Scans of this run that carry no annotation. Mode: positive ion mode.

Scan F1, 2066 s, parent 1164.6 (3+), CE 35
# tall, > 50 %
1505.5
# medium, 10–50 %
1094.3,1146.1,1152.0,1237.4,1461.4,1496.7,1506.4,1563.0,1606.7
# short, ≤ 10 %
462.9,1130.9,1180.6,1294.1,1295.0,1403.6,1496.1,1562.3

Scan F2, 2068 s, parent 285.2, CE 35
# tall, > 50 %
129.9
# medium, 10–50 %
203.1,211.9,266.1,267.2,268.1
# short, ≤ 10 %
99.2,131.1,147.1,197.2,213.1,227.3,239.2,241.2,243.0,248.9,257.2,269.1

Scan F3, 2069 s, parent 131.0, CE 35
# tall, > 50 %
85.0
# short, ≤ 10 %
84.1,103.1,109.9,113.1,118.8

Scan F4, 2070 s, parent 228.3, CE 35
# tall, > 50 %
228.3
# short, ≤ 10 %
71.0,85.1,97.0,175.2,184.2,187.0,187.9,193.1,193.9,210.4,211.2,212.1,213.1

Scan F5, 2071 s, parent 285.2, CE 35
# tall, > 50 %
130.0
# medium, 10–50 %
203.2,211.6,212.2,267.2
# short, ≤ 10 %
99.0,193.2,201.2,202.2,225.0,227.2,229.3,239.2,243.2,249.0,257.2,268.3,269.2

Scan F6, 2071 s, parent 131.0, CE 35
# tall, > 50 %
84.9
# short, ≤ 10 %
103.2,110.1,113.0,119.1

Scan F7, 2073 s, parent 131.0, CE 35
# tall, > 50 %
85.0
# short, ≤ 10 %
84.1,103.0,110.0,113.0,119.0

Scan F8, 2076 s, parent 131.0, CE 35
# tall, > 50 %
85.0
# short, ≤ 10 %
84.0,103.1,110.0,113.0,119.0

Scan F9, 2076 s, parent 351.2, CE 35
# tall, > 50 %
333.1
# medium, 10–50 %
147.0,205.1,277.2,293.3,305.1,315.0,332.5
# short, ≤ 10 %
144.1,183.4,184.2,187.2,204.4,265.3,297.2,307.2,322.6,329.5

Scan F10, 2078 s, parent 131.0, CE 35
# tall, > 50 %
85.0
# short, ≤ 10 %
103.1,110.1,113.1,118.9

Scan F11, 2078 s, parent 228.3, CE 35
# tall, > 50 %
211.1
# medium, 10–50 %
159.2,169.1,171.1,173.2,183.2,185.0,187.1,188.0,193.1,194.3,201.2,212.3
# short, ≤ 10 %
145.2,155.0,165.1,176.1,186.3

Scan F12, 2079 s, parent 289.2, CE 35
# tall, > 50 %
231.2,271.3
# medium, 10–50 %
87.1,131.1,133.0,171.2,183.2,187.0,201.1,229.1,243.1,247.2,253.2,261.3,267.4,270.6
# short, ≤ 10 %
109.1,189.2

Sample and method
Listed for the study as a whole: Physcomitrium patens, blank sample
Instrument: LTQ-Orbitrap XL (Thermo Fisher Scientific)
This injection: tissue: gametophore; organism: Physcomitrium patens; treatment: 15N treatment
Study: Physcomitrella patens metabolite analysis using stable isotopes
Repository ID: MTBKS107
